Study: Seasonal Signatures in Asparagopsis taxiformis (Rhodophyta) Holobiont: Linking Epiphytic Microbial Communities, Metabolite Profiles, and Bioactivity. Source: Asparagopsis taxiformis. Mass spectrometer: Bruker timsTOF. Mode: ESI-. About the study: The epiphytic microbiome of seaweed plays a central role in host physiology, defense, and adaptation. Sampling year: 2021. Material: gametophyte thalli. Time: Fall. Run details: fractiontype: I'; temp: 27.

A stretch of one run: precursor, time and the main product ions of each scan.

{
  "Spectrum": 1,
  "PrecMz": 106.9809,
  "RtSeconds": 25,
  "peak_mz": [106.9818],
  "rel": [100]
}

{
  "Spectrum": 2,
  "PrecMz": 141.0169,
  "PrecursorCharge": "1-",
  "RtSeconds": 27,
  "peak_mz": [140.8759],
  "rel": [100]
}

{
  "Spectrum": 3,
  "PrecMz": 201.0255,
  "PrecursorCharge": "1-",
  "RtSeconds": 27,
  "peak_mz": [157.0343, 113.0466],
  "rel": [100, 42]
}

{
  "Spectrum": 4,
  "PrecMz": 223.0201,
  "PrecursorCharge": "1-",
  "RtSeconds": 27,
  "peak_mz": [166.0181, 153.9407, 141.9754],
  "rel": [82, 100, 87]
}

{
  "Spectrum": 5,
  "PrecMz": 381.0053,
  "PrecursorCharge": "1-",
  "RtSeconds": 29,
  "peak_mz": [126.9048],
  "rel": [100]
}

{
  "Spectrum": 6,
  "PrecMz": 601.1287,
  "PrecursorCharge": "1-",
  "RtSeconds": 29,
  "peak_mz": [349.0251, 348.0159, 347.0268, 347.0133, 346.9725, 345.0067, 313.0349, 312.0402, 311.0407, 228.8953, 182.9494, 182.8235, 138.8755, 124.9917],
  "rel": [31, 15, 100, 54, 11, 18, 12, 12, 46, 15, 29, 29, 17, 15]
}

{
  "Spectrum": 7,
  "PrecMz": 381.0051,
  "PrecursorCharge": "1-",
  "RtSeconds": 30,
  "peak_mz": [126.9051],
  "rel": [100]
}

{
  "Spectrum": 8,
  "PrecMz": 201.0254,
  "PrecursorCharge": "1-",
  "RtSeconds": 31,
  "peak_mz": [157.0363, 113.0463],
  "rel": [100, 37]
}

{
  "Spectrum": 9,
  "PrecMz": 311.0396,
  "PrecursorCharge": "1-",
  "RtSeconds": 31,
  "peak_mz": [275.0592, 266.8194, 253.0937, 179.0578, 161.0461, 149.0463, 143.0350, 131.0361, 126.9053, 119.0346, 116.9568, 113.0249, 103.0051, 101.0236],
  "rel": [7, 17, 100, 17, 30, 9, 11, 7, 24, 38, 9, 17, 7, 39]
}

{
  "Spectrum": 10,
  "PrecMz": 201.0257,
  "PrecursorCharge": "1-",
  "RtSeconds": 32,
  "peak_mz": [158.0383, 157.0343, 113.0465],
  "rel": [24, 100, 45]
}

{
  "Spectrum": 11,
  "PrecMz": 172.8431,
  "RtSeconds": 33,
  "peak_mz": [172.8417],
  "rel": [100]
}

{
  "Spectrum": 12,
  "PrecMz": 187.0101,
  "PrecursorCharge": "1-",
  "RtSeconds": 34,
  "peak_mz": [159.0167, 143.0226, 141.0051],
  "rel": [76, 73, 100]
}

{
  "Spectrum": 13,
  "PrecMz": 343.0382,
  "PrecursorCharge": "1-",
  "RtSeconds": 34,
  "peak_mz": [275.0733, 234.9698, 202.0264, 201.0256, 178.9802, 177.9837, 157.0347, 136.8898],
  "rel": [6, 4, 14, 100, 4, 4, 10, 5]
}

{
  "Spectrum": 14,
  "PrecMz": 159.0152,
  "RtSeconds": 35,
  "peak_mz": [115.0249],
  "rel": [100]
}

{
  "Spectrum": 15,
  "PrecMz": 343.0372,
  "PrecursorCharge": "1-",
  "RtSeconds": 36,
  "peak_mz": [202.0263, 201.0260, 157.0357],
  "rel": [12, 100, 9]
}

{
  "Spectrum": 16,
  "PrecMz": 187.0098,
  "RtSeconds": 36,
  "peak_mz": [159.0149, 143.0199, 141.0054],
  "rel": [54, 100, 34]
}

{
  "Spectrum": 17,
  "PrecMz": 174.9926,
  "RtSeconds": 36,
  "peak_mz": [174.8390],
  "rel": [100]
}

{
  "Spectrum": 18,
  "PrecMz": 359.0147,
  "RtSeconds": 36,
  "peak_mz": [313.0406, 217.0020, 201.0255, 174.9929, 173.0127, 136.9692, 134.9682, 126.9046, 118.9555],
  "rel": [11, 100, 16, 15, 20, 10, 8, 19, 15]
}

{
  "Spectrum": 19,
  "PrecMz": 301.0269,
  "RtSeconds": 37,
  "peak_mz": [254.0945, 201.0268, 159.0158, 126.9063],
  "rel": [44, 46, 100, 41]
}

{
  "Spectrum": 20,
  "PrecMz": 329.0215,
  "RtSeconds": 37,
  "peak_mz": [201.0261, 188.0128, 187.0104, 159.0170, 144.0214, 143.0210, 126.9047],
  "rel": [26, 26, 100, 27, 45, 53, 83]
}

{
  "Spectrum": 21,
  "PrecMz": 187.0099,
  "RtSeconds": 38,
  "peak_mz": [159.0145, 143.0208, 141.0049, 127.0740],
  "rel": [37, 100, 32, 22]
}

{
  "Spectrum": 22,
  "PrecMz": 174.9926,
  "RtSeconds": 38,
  "peak_mz": [100.0130],
  "rel": [100]
}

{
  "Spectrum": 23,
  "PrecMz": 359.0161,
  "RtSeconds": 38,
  "peak_mz": [313.0389, 278.9761, 256.9774, 217.0036, 201.0250, 174.9902],
  "rel": [24, 24, 21, 100, 68, 21]
}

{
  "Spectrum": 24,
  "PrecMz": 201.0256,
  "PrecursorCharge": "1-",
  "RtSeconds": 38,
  "peak_mz": [157.0362, 117.0056, 113.0466],
  "rel": [100, 9, 25]
}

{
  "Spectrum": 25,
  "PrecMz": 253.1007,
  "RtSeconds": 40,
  "peak_mz": [175.0600, 119.0345, 113.0241, 101.0256],
  "rel": [35, 50, 57, 100]
}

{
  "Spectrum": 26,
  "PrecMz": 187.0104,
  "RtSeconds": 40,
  "peak_mz": [143.0192, 141.0035],
  "rel": [100, 43]
}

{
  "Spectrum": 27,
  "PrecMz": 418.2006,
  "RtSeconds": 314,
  "peak_mz": [418.1966],
  "rel": [100]
}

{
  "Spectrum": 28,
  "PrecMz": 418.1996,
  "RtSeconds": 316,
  "peak_mz": [418.2027, 190.0988, 163.0865],
  "rel": [100, 85, 49]
}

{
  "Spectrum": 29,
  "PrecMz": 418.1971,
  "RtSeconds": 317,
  "peak_mz": [418.2015, 287.2030, 201.1156, 190.1011],
  "rel": [90, 88, 100, 88]
}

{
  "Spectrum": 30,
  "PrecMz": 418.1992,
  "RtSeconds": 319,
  "peak_mz": [418.1982, 121.0739],
  "rel": [100, 47]
}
